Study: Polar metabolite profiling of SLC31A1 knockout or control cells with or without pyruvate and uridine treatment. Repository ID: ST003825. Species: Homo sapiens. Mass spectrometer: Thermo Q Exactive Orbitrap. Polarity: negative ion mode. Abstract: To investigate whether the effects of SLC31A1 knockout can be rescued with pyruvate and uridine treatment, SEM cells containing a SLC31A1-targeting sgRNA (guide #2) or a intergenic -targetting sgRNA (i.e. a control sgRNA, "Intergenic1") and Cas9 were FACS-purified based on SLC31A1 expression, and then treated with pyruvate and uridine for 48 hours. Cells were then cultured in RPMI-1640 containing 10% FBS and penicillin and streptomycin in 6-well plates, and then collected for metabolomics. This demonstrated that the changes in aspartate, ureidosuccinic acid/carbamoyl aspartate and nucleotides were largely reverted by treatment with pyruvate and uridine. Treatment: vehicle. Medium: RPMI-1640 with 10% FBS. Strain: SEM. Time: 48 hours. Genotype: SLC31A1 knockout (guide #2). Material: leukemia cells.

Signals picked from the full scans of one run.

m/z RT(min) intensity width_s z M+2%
160.025 7.03 1.1e5 12 - -
625.065 7.03 1.0e5 7 - -
296.476 7.03 9.4e4 17 - -
371.062 7.03 7.8e4 12 - -
286.920 7.05 3.1e5 42 - -
315.036 7.05 2.1e5 22 - -
307.067 7.05 1.9e5 22 - -
228.997 7.05 1.7e5 21 - -
113.024 7.06 5.9e5 12 - -
397.042 7.06 3.1e5 16 - -
72.993 7.06 3.1e5 46 - -
234.034 7.06 2.4e5 28 - -
213.041 7.06 1.7e5 25 - -
146.025 7.06 1.5e5 15 - -
115.040 7.06 1.4e5 40 - -
182.046 7.06 1.2e5 19 - -
250.065 7.06 9.8e4 9 - -
199.171 7.06 8.6e4 6 - -
299.041 7.06 8.5e4 7 - -
142.051 7.06 8.4e4 6 - -
363.057 7.06 7.3e4 4 - -
265.057 7.08 1.1e6 18 1 -
275.041 7.08 8.4e5 21 - -
305.052 7.08 7.5e5 21 - -
121.030 7.08 7.0e5 88 - -
287.041 7.08 6.2e5 17 - -
120.070 7.08 6.0e5 15 - -
150.002 7.08 4.4e5 19 - -
215.020 7.08 4.3e5 37 - -
245.030 7.08 4.2e5 20 - -
241.021 7.08 4.1e5 17 - -
159.030 7.08 3.1e5 37 - -
349.078 7.08 2.4e5 25 - -
154.003 7.08 2.2e5 30 - -
201.088 7.08 1.9e5 19 - -
103.040 7.08 1.7e5 19 - -
221.067 7.08 1.6e5 4 - -
407.085 7.08 1.6e5 20 - -
495.063 7.08 1.4e5 15 - -
433.080 7.08 1.3e5 10 - -
157.014 7.08 1.3e5 34 - -
131.024 7.08 1.3e5 18 - -
405.028 7.08 1.3e5 15 - -
125.002 7.08 1.2e5 16 - -
278.060 7.08 1.1e5 21 - -
465.101 7.08 1.0e5 10 - -
100.012 7.08 1.0e5 21 - -
353.008 7.08 7.4e4 6 - -
317.052 7.10 2.4e5 16 - -
230.011 7.11 9.4e5 13 1 10
123.056 7.11 3.0e5 39 - -
143.035 7.11 2.6e5 43 - -
140.035 7.11 1.6e5 16 - -
279.073 7.11 1.0e5 4 - -
407.064 7.11 7.4e4 4 - -
343.067 7.13 1.3e5 23 - -
454.093 7.13 1.1e5 26 - -
261.085 7.13 9.2e4 21 - -
286.061 7.13 8.8e4 31 - -
293.052 7.13 1.5e6 43 - -
201.041 7.13 1.1e6 54 1 -
380.987 7.13 1.0e6 43 - -
87.009 7.13 9.6e5 25 - -
233.048 7.13 8.4e5 7 1 -
217.036 7.13 8.1e5 31 - -
189.021 7.13 6.9e5 12 - -
322.004 7.13 5.1e5 16 - -
287.058 7.13 5.1e5 23 - -
460.078 7.13 4.6e5 24 - -
193.036 7.13 4.1e5 40 - -
125.024 7.13 3.1e5 51 - -
199.025 7.13 3.0e5 16 - -
365.037 7.13 2.9e5 42 - -
368.011 7.13 2.9e5 41 - -
167.005 7.13 2.6e5 19 - -
278.013 7.13 2.6e5 17 - -
271.046 7.13 2.5e5 18 - -
144.030 7.13 2.5e5 51 - -
182.995 7.13 2.4e5 52 - -
409.044 7.13 2.4e5 15 - -
232.052 7.13 2.3e5 6 - -
389.091 7.13 1.8e5 9 - -
345.064 7.13 1.8e5 4 - -
148.033 7.13 1.8e5 51 - -
292.011 7.13 1.7e5 14 - -
405.068 7.13 1.7e5 41 - -
155.035 7.13 1.5e5 30 - -
431.065 7.13 1.5e5 4 - -
111.020 7.13 1.5e5 27 - -
151.994 7.13 1.4e5 34 - -
164.028 7.13 1.4e5 21 - -
113.036 7.13 1.3e5 21 - -
375.057 7.13 1.2e5 6 - -
563.107 7.13 1.2e5 13 - -
154.048 7.13 1.1e5 22 - -
283.046 7.13 9.2e4 13 - -
329.052 7.13 8.8e4 12 - -
89.047 7.13 8.3e4 9 - -
277.000 7.13 7.5e4 9 - -
373.022 7.13 7.3e4 4 - -
127.004 7.16 9.5e5 19 - -
141.019 7.16 7.6e5 51 - -
169.014 7.16 3.4e5 31 - -
214.036 7.16 2.5e5 21 - -
105.015 7.16 2.3e5 12 - -
203.020 7.16 2.0e5 18 - -
197.031 7.16 1.8e5 16 - -
197.977 7.16 1.4e5 15 - -
145.051 7.16 1.2e5 19 - -
170.046 7.16 1.2e5 13 - -
151.026 7.16 1.1e5 6 - -
161.046 7.16 1.1e5 6 - -
475.070 7.16 1.1e5 10 - -
167.035 7.16 1.0e5 15 - -
246.062 7.16 9.9e4 24 - -
254.015 7.16 7.8e4 4 - -
423.080 7.16 7.8e4 13 - -
243.051 7.18 9.7e5 35 - -
259.046 7.18 8.4e5 43 - -
113.024 7.18 7.3e5 27 - -
187.025 7.18 7.0e5 42 - -
71.014 7.18 5.1e5 10 - -
151.061 7.18 5.0e5 16 - -
283.264 7.18 2.6e5 51 - -
166.015 7.18 2.2e5 66 - -
381.990 7.18 2.1e5 42 - -
187.098 7.18 1.9e5 24 - -
294.055 7.18 1.8e5 38 - -
139.051 7.18 1.6e5 30 - -
197.995 7.18 1.4e5 33 - -
170.010 7.18 1.4e5 24 - -
276.073 7.18 1.3e5 18 - -
260.054 7.18 1.3e5 21 - -
242.177 7.18 9.4e4 51 - -
426.081 7.18 9.2e4 13 - -
573.092 7.18 8.7e4 33 - -
245.078 7.18 8.0e4 21 - -
135.986 7.18 7.4e4 7 - -
545.113 7.20 7.6e4 10 1 -
149.046 7.21 6.2e5 9 - -
487.094 7.21 3.8e5 21 - -
98.025 7.21 2.4e5 52 - -
237.125 7.21 1.6e5 35 - -
225.041 7.21 1.6e5 11 - -
104.990 7.21 1.5e5 7 - -
183.988 7.21 1.5e5 45 - -
153.947 7.21 9.2e4 13 - -
346.087 7.21 8.2e4 15 - -
453.089 7.23 6.3e5 21 - -
469.084 7.23 2.0e5 22 1 -
261.091 7.23 1.2e5 27 - -
106.023 7.23 1.2e6 21 - -
183.030 7.23 3.5e5 40 - -
107.024 7.23 3.3e5 21 - -
105.023 7.23 2.5e5 10 - -
261.073 7.23 1.8e5 22 - -
301.069 7.23 1.7e5 23 - -
248.078 7.23 1.7e5 52 - -
216.015 7.23 9.9e4 13 - -
129.056 7.23 9.2e4 16 - -
191.011 7.23 8.5e4 7 - -
343.031 7.23 7.4e4 13 - -
367.007 7.26 1.5e6 54 - -
127.004 7.26 1.0e6 6 - -
172.033 7.26 5.6e5 28 - -
345.083 7.26 4.3e5 30 - -
242.029 7.26 3.1e5 26 1 -
297.047 7.26 2.6e5 18 - -
401.057 7.26 2.0e5 33 1 -
197.996 7.26 1.6e5 30 - -
532.120 7.26 1.4e5 23 - -
393.068 7.26 1.4e5 40 - -
105.048 7.26 1.4e5 10 - -
369.003 7.26 1.4e5 37 - -
244.055 7.26 1.2e5 29 - -
280.983 7.26 9.0e4 4 - -
131.016 7.26 8.5e4 7 - -
284.268 7.26 8.5e4 10 - -
135.945 7.26 8.3e4 7 - -
495.100 7.26 7.6e4 15 - -
375.075 7.28 1.1e6 21 - -
458.903 7.28 1.2e5 34 - -
180.067 7.28 1.5e6 15 1 -
153.020 7.28 7.4e5 33 - -
105.023 7.28 2.6e5 12 - -
157.124 7.28 2.5e5 58 - -
146.025 7.28 1.3e5 36 - -
115.076 7.28 1.2e5 19 - -
279.036 7.28 1.1e5 19 - -
112.012 7.28 1.0e5 21 - -
109.029 7.28 8.8e4 7 - -
207.034 7.28 8.4e4 10 - -
412.959 7.28 7.7e4 21 - -
449.057 7.30 1.2e5 12 1 -
258.034 7.31 2.2e5 13 - -
376.078 7.31 2.1e5 18 - -
127.040 7.31 1.8e5 33 - -
121.041 7.31 1.5e5 36 - -
96.009 7.31 1.3e5 39 - -
131.018 7.31 1.3e5 6 - -
